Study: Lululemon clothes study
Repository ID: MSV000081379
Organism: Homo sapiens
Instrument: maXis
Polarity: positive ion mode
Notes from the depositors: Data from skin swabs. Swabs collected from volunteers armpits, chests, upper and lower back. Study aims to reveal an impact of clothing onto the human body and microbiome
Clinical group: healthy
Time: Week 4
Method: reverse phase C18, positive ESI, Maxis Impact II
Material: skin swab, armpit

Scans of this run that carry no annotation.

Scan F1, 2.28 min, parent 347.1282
185.081 (100), 154.063 (22), 153.055 (18), 186.083 (11), 97.968 (7), 259.070 (6), 161.095 (6), 109.030 (6), 286.135 (6), 259.105 (6)

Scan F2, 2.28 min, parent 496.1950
185.082 (100), 281.102 (26), 317.120 (19), 227.092 (18), 259.065 (17), 170.062 (16), 186.082 (13), 115.037 (13), 251.089 (13), 209.078 (12)

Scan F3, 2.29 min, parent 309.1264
309.130 (100), 185.081 (41), 267.052 (29), 249.104 (28), 167.077 (26), 234.991 (23), 307.159 (23), 201.023 (22), 163.074 (20), 266.742 (20)

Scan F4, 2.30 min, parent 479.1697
227.093 (100), 251.122 (67), 263.092 (57), 184.073 (50), 197.079 (47), 181.087 (46), 209.083 (42), 281.102 (42), 168.043 (37), 182.058 (35)

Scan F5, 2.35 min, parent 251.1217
234.951 (100), 156.084 (88), 243.145 (86), 185.061 (55), 215.064 (53), 143.064 (47), 227.959 (47), 146.997 (45), 145.101 (39), 248.967 (39)

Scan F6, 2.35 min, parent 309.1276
309.130 (100), 299.128 (32), 183.035 (27), 101.059 (26), 99.041 (25), 287.002 (24), 155.096 (20), 293.130 (20), 267.044 (20), 307.128 (20)

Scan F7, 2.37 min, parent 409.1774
349.284 (100), 329.937 (91), 169.083 (79), 289.124 (79), 301.101 (77), 177.066 (74), 223.093 (74), 390.109 (74), 310.093 (70), 296.214 (67)

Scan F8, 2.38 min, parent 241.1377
241.141 (100), 132.104 (34), 197.130 (26), 223.157 (15), 86.099 (13), 197.113 (13), 207.136 (11), 223.137 (11), 205.078 (10), 165.093 (9)

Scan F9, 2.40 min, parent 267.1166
139.112 (100), 129.055 (94), 243.033 (91), 135.099 (85), 183.971 (85), 230.876 (82), 245.124 (82), 146.110 (73), 251.194 (73), 203.106 (67)

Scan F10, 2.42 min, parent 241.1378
241.141 (100), 188.053 (19), 99.045 (18), 186.973 (15), 199.029 (15), 166.090 (14), 176.115 (14), 177.092 (13), 182.077 (13), 121.065 (13)

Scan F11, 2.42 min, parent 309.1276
309.130 (100), 260.026 (37), 188.994 (32), 221.908 (31), 250.087 (28), 184.079 (26), 217.069 (25), 127.006 (24), 272.129 (22), 281.105 (22)

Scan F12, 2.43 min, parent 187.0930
123.082 (100), 141.089 (77), 169.085 (70), 160.131 (31), 153.095 (29), 115.110 (28), 124.074 (26), 152.080 (26), 163.085 (25), 175.925 (25)

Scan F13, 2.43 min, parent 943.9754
681.033 (100), 761.171 (97), 796.004 (88), 605.127 (85), 940.834 (85), 458.072 (79), 655.515 (79), 279.118 (73), 291.017 (67), 423.120 (67)

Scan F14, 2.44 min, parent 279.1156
279.119 (100), 143.086 (23), 221.055 (23), 245.142 (23), 213.074 (22), 216.082 (22), 261.129 (22), 277.112 (22), 120.083 (21), 243.132 (21)

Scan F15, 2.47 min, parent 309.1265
309.130 (100), 117.075 (27), 128.996 (27), 307.128 (23), 274.051 (23), 159.074 (22), 194.073 (22), 244.902 (22), 171.007 (20), 251.121 (20)

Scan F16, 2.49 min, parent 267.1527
141.059 (100), 166.999 (90), 248.104 (90), 143.088 (81), 214.997 (67), 215.105 (67), 249.052 (67), 168.059 (64), 207.102 (57), 213.124 (57)

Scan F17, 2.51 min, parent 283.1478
283.151 (100), 265.143 (18), 251.088 (11), 247.130 (10), 281.134 (10), 173.050 (9), 218.233 (8), 227.077 (8), 264.972 (7), 229.001 (7)

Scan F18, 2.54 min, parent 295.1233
295.127 (100), 221.128 (12), 177.163 (11), 204.092 (11), 231.082 (11), 261.064 (10), 139.043 (9), 141.087 (9), 277.752 (9), 260.119 (9)

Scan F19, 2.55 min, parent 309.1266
309.130 (100), 260.090 (26), 249.021 (23), 277.109 (23), 307.120 (23), 205.052 (22), 250.075 (22), 293.192 (21), 307.156 (21), 277.085 (20)

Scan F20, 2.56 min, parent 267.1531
267.157 (100), 231.130 (9), 204.932 (7), 209.110 (7), 210.957 (7), 248.107 (7), 191.118 (6), 185.053 (6), 111.044 (5), 153.051 (5)

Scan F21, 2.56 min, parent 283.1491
283.152 (100), 265.143 (37), 265.205 (14), 207.102 (12), 149.130 (11), 164.117 (11), 85.065 (10), 120.076 (9), 198.086 (9), 225.114 (9)

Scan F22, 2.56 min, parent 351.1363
351.141 (100), 349.153 (27), 175.088 (22), 236.094 (20), 331.176 (19), 257.102 (18), 111.048 (17), 143.112 (17), 294.916 (17), 349.269 (16)

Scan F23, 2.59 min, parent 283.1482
283.151 (100), 265.142 (34), 221.066 (16), 281.244 (15), 109.101 (14), 157.073 (14), 242.087 (13), 240.145 (12), 113.135 (12), 264.110 (12)

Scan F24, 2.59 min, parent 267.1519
124.116 (100), 184.052 (85), 211.090 (80), 248.050 (75), 249.052 (75), 97.087 (72), 248.079 (67), 181.078 (53), 205.092 (53), 249.137 (53)

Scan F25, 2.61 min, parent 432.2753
415.252 (100), 432.274 (70), 416.255 (36), 417.261 (33), 89.062 (31), 303.087 (31), 178.115 (27), 430.128 (27), 267.171 (26), 289.036 (24)

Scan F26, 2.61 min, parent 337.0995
337.103 (100), 250.082 (47), 181.081 (33), 329.084 (25), 183.064 (24), 207.047 (24), 301.201 (23), 165.090 (22), 320.214 (21), 127.047 (20)

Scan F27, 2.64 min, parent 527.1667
527.173 (100), 317.082 (51), 279.116 (37), 474.667 (34), 283.151 (33), 271.108 (29), 318.079 (29), 120.081 (27), 189.089 (25), 211.070 (25)

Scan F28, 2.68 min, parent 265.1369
265.140 (100), 207.097 (36), 249.142 (16), 241.022 (12), 247.126 (10), 231.100 (10), 247.154 (10), 257.073 (10), 169.003 (9), 189.087 (9)

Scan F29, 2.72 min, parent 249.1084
187.074 (100), 159.079 (80), 204.077 (60), 143.083 (55), 227.103 (46), 167.048 (42), 113.097 (38), 171.080 (37), 119.051 (35), 189.091 (35)

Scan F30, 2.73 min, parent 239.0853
239.088 (100), 221.045 (14), 174.070 (11), 181.086 (11), 219.096 (11), 221.084 (11), 202.091 (10), 165.090 (10), 220.111 (9), 237.108 (9)

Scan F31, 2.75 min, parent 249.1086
249.111 (100), 216.064 (23), 128.070 (23), 189.089 (22), 145.992 (21), 181.062 (21), 105.074 (21), 117.071 (20), 187.072 (20), 204.101 (19)

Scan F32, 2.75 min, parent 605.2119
605.220 (100), 363.158 (18), 283.038 (17), 467.036 (17), 189.095 (16), 348.094 (15), 603.221 (15), 403.185 (14), 445.184 (14), 181.052 (14)

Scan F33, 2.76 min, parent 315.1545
279.136 (100), 223.073 (39), 241.086 (37), 211.072 (32), 280.140 (27), 149.060 (25), 266.085 (23), 281.148 (19), 237.087 (18), 183.078 (17)

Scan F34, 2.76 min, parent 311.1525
181.048 (100), 169.057 (76), 309.134 (75), 200.030 (54), 158.995 (53), 169.173 (50), 285.102 (49), 293.069 (49), 184.106 (47), 201.008 (47)

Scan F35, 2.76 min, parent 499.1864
151.039 (100), 185.080 (58), 171.017 (40), 279.133 (40), 138.092 (38), 215.070 (37), 272.155 (36), 324.129 (36), 121.028 (35), 343.151 (35)

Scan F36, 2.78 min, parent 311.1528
311.151 (100), 295.148 (26), 309.160 (25), 151.040 (22), 290.087 (21), 301.063 (21), 120.077 (20), 158.991 (20), 273.099 (20), 266.137 (19)

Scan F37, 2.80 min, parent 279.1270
169.058 (100), 151.049 (35), 113.059 (34), 152.029 (29), 172.992 (26), 111.113 (25), 124.036 (22), 263.146 (21), 176.113 (20), 201.094 (20)

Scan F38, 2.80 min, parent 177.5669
111.080 (100), 166.062 (37), 142.016 (29), 125.048 (29), 143.057 (27), 136.980 (22), 175.068 (22), 128.951 (19), 111.145 (18), 129.959 (18)

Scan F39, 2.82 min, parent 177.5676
111.081 (100), 124.003 (27), 159.968 (27), 112.084 (26), 111.063 (21), 140.957 (19), 167.064 (19), 161.032 (18), 175.070 (17), 176.023 (17)

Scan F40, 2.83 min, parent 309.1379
309.142 (100), 307.151 (32), 111.079 (19), 241.110 (18), 199.074 (18), 272.878 (17), 238.097 (16), 160.840 (15), 246.160 (14), 291.139 (14)

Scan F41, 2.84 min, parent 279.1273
279.130 (100), 262.106 (15), 111.082 (15), 149.022 (14), 108.088 (13), 153.033 (11), 183.083 (10), 237.112 (10), 258.085 (10), 169.059 (10)

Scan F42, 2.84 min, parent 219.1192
113.060 (100), 114.061 (22), 113.031 (15), 161.059 (11), 185.015 (11), 140.999 (9), 203.018 (9), 166.008 (8), 157.081 (8), 203.064 (8)

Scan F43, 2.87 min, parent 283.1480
283.151 (100), 123.041 (71), 181.050 (55), 183.099 (33), 165.085 (32), 101.057 (31), 176.060 (27), 212.072 (26), 238.023 (26), 101.127 (25)

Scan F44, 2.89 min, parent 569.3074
569.316 (100), 267.087 (8), 503.164 (7), 341.064 (6), 307.144 (6), 282.050 (6), 395.030 (6), 188.977 (6), 396.087 (6), 249.112 (6)

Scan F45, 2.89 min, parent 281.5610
181.049 (100), 182.050 (47), 279.063 (37), 98.976 (26), 140.988 (26), 184.988 (26), 242.119 (22), 168.074 (21), 265.149 (21), 270.063 (21)

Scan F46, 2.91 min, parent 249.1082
249.110 (100), 172.052 (13), 161.099 (10), 193.015 (9), 233.124 (9), 231.084 (9), 238.097 (9), 205.001 (8), 156.981 (8), 173.058 (8)

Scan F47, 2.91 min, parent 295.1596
139.049 (100), 232.064 (34), 261.122 (34), 168.054 (33), 133.042 (32), 193.029 (32), 260.900 (32), 277.064 (32), 155.006 (31), 279.129 (30)

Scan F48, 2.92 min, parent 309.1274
307.152 (100), 307.119 (67), 125.097 (58), 162.014 (55), 169.034 (52), 272.951 (49), 291.061 (48), 291.143 (48), 245.030 (45), 290.140 (43)

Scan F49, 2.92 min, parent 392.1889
260.151 (100), 392.187 (51), 261.153 (20), 252.059 (18), 242.186 (15), 123.041 (14), 221.040 (14), 339.124 (14), 313.099 (14), 262.169 (13)

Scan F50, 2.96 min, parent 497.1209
181.050 (100), 267.159 (61), 343.102 (24), 387.165 (22), 127.038 (18), 253.136 (18), 261.080 (18), 391.732 (18), 416.071 (18), 182.056 (17)

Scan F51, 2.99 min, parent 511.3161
267.156 (100), 181.049 (26), 268.160 (14), 343.105 (9), 284.097 (5), 325.089 (5), 182.052 (5), 509.260 (5), 175.073 (4), 261.006 (4)

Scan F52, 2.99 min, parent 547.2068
547.214 (100), 267.157 (14), 319.118 (9), 398.040 (9), 209.142 (8), 337.106 (8), 267.112 (8), 210.070 (7), 245.042 (7), 286.143 (7)

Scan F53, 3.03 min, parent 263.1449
113.060 (100), 245.135 (14), 227.125 (9), 114.065 (7), 263.147 (7), 189.118 (6), 171.101 (6), 241.102 (5), 246.131 (5), 162.077 (5)

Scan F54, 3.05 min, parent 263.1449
113.059 (100), 114.061 (17), 123.043 (6), 205.078 (6), 219.028 (6), 223.099 (6), 162.052 (5), 100.118 (5), 157.013 (5), 201.042 (5)

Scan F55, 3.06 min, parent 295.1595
139.051 (100), 177.070 (76), 253.034 (56), 144.033 (54), 167.069 (51), 196.095 (51), 293.178 (50), 285.102 (47), 101.061 (44), 273.079 (44)

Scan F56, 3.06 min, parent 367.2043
218.128 (100), 236.141 (96), 367.207 (65), 365.196 (42), 162.022 (36), 195.103 (36), 138.103 (34), 170.123 (34), 310.086 (34), 161.120 (33)

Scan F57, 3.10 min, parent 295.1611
139.049 (100), 235.208 (42), 249.149 (41), 159.066 (40), 207.068 (37), 256.100 (37), 146.105 (36), 93.070 (35), 121.039 (34), 109.101 (31)

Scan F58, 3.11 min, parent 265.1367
265.141 (100), 209.115 (20), 185.123 (11), 173.060 (10), 263.076 (9), 249.151 (8), 161.095 (8), 189.125 (8), 172.071 (7), 219.137 (7)

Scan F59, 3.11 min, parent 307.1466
217.105 (100), 305.134 (100), 113.066 (86), 224.082 (84), 291.078 (79), 115.063 (77), 149.135 (77), 195.830 (73), 288.052 (70), 167.036 (68)

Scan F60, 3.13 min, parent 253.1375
253.139 (100), 102.032 (29), 213.903 (26), 169.041 (25), 101.041 (24), 142.049 (23), 112.992 (22), 125.088 (22), 211.099 (22), 244.102 (21)

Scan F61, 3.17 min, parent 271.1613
271.165 (100), 130.050 (75), 147.078 (50), 129.058 (26), 254.146 (22), 116.114 (20), 225.157 (18), 189.081 (17), 84.041 (16), 195.051 (16)

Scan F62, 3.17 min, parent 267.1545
267.157 (100), 209.117 (27), 177.007 (25), 172.992 (24), 185.044 (24), 191.106 (24), 151.069 (22), 165.100 (22), 249.105 (21), 171.111 (20)

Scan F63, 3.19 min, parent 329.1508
311.129 (100), 169.098 (95), 259.101 (89), 258.121 (84), 233.099 (77), 260.122 (77), 319.092 (77), 207.099 (75), 254.052 (75), 212.089 (70)

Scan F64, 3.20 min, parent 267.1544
267.151 (100), 249.138 (25), 189.977 (21), 91.033 (20), 177.057 (20), 203.038 (19), 121.062 (18), 265.062 (18), 183.104 (17), 209.114 (15)

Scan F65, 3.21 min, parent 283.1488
283.152 (100), 179.055 (33), 234.905 (32), 121.102 (30), 187.022 (29), 208.069 (28), 192.075 (27), 253.075 (25), 186.135 (25), 237.120 (25)

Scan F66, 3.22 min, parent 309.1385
309.141 (100), 291.133 (77), 292.134 (18), 307.148 (12), 121.040 (9), 215.172 (7), 249.146 (7), 181.043 (7), 205.081 (7), 217.154 (7)

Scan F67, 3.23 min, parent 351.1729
349.201 (100), 137.096 (53), 187.109 (51), 329.117 (47), 349.167 (46), 107.051 (44), 157.108 (44), 279.177 (44), 304.045 (43), 153.054 (40)

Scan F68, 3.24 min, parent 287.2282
184.169 (100), 287.232 (20), 185.172 (11), 181.049 (6), 127.110 (5), 113.057 (3), 198.147 (3)

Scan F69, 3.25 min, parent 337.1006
337.105 (100), 296.018 (27), 161.067 (27), 137.068 (26), 169.072 (26), 290.073 (26), 307.028 (26), 321.141 (25), 147.077 (23), 335.191 (23)

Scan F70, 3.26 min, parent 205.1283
205.128 (100), 173.065 (36), 178.111 (28), 107.082 (26), 169.088 (25), 164.106 (24), 187.134 (23), 179.119 (20), 181.038 (19), 196.134 (19)

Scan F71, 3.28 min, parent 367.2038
367.207 (100), 233.075 (49), 365.144 (37), 349.206 (25), 221.117 (19), 365.175 (19), 99.000 (18), 251.096 (18), 323.276 (16), 184.787 (16)

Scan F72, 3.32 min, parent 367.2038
365.136 (100), 348.098 (66), 349.199 (63), 223.123 (55), 240.068 (55), 125.075 (52), 301.146 (52), 307.144 (52), 109.066 (50), 110.100 (50)

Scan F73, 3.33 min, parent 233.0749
233.079 (100), 169.072 (8), 231.106 (8), 197.050 (7), 147.096 (7), 167.149 (7), 119.073 (7), 151.075 (6), 111.082 (6), 220.087 (6)

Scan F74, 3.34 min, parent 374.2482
374.253 (100), 171.137 (26), 321.031 (14), 132.086 (14), 167.141 (13), 107.084 (12), 355.227 (12), 153.059 (12), 251.071 (12), 355.005 (12)

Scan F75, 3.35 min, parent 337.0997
335.183 (100), 137.099 (65), 221.083 (61), 225.091 (61), 281.051 (61), 181.082 (59), 215.982 (59), 303.143 (59), 256.101 (57), 326.102 (56)

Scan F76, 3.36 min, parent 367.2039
367.208 (100), 251.127 (48), 293.135 (16), 99.079 (14), 309.166 (14), 359.153 (14), 291.154 (12), 265.060 (12), 330.941 (12), 365.225 (12)

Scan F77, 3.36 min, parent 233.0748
181.076 (100), 213.927 (65), 147.116 (63), 109.026 (60), 217.096 (60), 220.081 (60), 125.059 (56), 149.098 (56), 214.014 (56), 190.099 (47)

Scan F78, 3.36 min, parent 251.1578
251.159 (100), 125.099 (24), 209.050 (19), 229.079 (18), 217.058 (18), 180.107 (17), 244.115 (16), 165.098 (15), 85.102 (15), 179.058 (13)

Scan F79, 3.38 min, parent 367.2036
367.209 (100), 251.125 (21), 365.194 (18), 309.169 (16), 349.203 (12), 365.131 (12), 316.122 (9), 162.105 (9), 265.149 (9), 293.144 (9)

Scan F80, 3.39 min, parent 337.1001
151.035 (100), 335.182 (69), 197.189 (61), 221.118 (48), 279.125 (43), 326.100 (36), 168.095 (35), 321.102 (33), 334.336 (33), 123.041 (32)

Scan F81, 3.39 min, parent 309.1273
273.099 (100), 287.062 (85), 193.159 (81), 195.179 (77), 193.898 (73), 245.092 (71), 127.107 (69), 167.115 (69), 135.110 (67), 162.021 (67)

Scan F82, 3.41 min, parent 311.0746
156.078 (100), 275.166 (77), 309.133 (68), 156.010 (64), 218.020 (63), 243.138 (55), 151.118 (49), 171.054 (48), 219.028 (44), 302.131 (44)

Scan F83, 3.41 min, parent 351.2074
351.212 (100), 235.093 (34), 129.054 (18), 349.196 (16), 109.099 (15), 181.052 (14), 221.045 (13), 265.179 (13), 219.016 (13), 349.160 (13)

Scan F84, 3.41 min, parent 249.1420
209.101 (100), 115.073 (84), 225.979 (67), 120.993 (65), 133.083 (47), 229.990 (47), 246.106 (42), 212.090 (40), 191.110 (37), 240.129 (37)

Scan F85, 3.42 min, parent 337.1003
337.105 (100), 335.185 (61), 286.105 (26), 109.097 (25), 101.093 (24), 225.132 (24), 249.068 (24), 157.118 (23), 201.082 (23), 173.115 (22)

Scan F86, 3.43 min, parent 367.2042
251.123 (100), 309.172 (89), 329.663 (63), 365.151 (61), 281.255 (58), 191.149 (55), 331.186 (53), 365.191 (53), 347.158 (50), 252.136 (47)

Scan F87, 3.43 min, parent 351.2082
235.092 (100), 349.194 (98), 293.139 (92), 236.096 (76), 333.203 (76), 161.059 (63), 99.043 (60), 138.024 (60), 183.102 (48), 95.086 (46)

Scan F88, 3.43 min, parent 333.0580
333.063 (100), 279.138 (35), 167.068 (30), 199.076 (28), 295.926 (27), 213.086 (25), 205.104 (22), 163.044 (21), 203.024 (21), 105.070 (20)

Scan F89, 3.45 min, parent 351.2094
349.197 (100), 235.097 (65), 252.123 (62), 187.107 (54), 287.201 (52), 176.986 (49), 193.123 (49), 307.106 (48), 123.100 (46), 205.109 (46)

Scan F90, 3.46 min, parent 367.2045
367.208 (100), 365.190 (63), 305.175 (35), 168.855 (30), 247.139 (29), 191.105 (25), 360.203 (24), 133.076 (22), 329.020 (22), 365.145 (21)

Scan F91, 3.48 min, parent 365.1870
365.189 (100), 225.865 (70), 363.183 (67), 349.198 (66), 111.042 (54), 213.035 (47), 107.078 (44), 348.146 (43), 269.187 (41), 347.135 (41)

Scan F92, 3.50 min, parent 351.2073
351.212 (100), 349.197 (15), 251.130 (12), 249.150 (12), 203.109 (11), 123.038 (9), 134.094 (9), 149.064 (9), 116.015 (9), 318.052 (9)

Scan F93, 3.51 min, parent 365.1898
365.191 (100), 220.138 (57), 163.078 (55), 210.180 (51), 273.089 (49), 363.159 (49), 363.200 (45), 261.225 (43), 349.195 (43), 196.092 (42)

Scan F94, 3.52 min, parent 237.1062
83.086 (100), 96.089 (97), 161.059 (97), 196.103 (92), 165.090 (89), 206.097 (89), 105.033 (78), 222.089 (78), 192.138 (72), 195.098 (72)

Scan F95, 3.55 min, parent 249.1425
249.146 (100), 233.094 (23), 143.059 (12), 208.008 (12), 163.039 (11), 166.050 (11), 177.081 (10), 231.102 (10), 170.960 (9), 173.133 (9)

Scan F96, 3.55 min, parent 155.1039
155.106 (100), 95.085 (41), 109.102 (35), 113.059 (20), 109.072 (16), 128.117 (15), 137.098 (15), 109.127 (15), 137.120 (15), 107.086 (14)

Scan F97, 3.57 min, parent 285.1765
157.096 (100), 285.180 (92), 158.081 (55), 130.048 (44), 111.077 (40), 147.069 (35), 245.052 (34), 175.111 (32), 179.101 (32), 268.168 (29)

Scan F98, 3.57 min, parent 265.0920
247.083 (100), 229.074 (85), 150.002 (47), 169.023 (47), 241.078 (44), 185.118 (42), 119.083 (38), 230.078 (38), 159.082 (37), 180.094 (37)

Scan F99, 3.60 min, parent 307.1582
307.162 (100), 113.058 (30), 278.852 (22), 187.111 (17), 158.068 (14), 182.055 (14), 278.074 (14), 233.099 (14), 154.127 (13), 157.101 (13)

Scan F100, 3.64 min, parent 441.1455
403.185 (100), 383.139 (81), 177.113 (76), 265.176 (76), 343.956 (76), 193.075 (74), 182.047 (71), 233.073 (71), 439.071 (71), 155.115 (69)
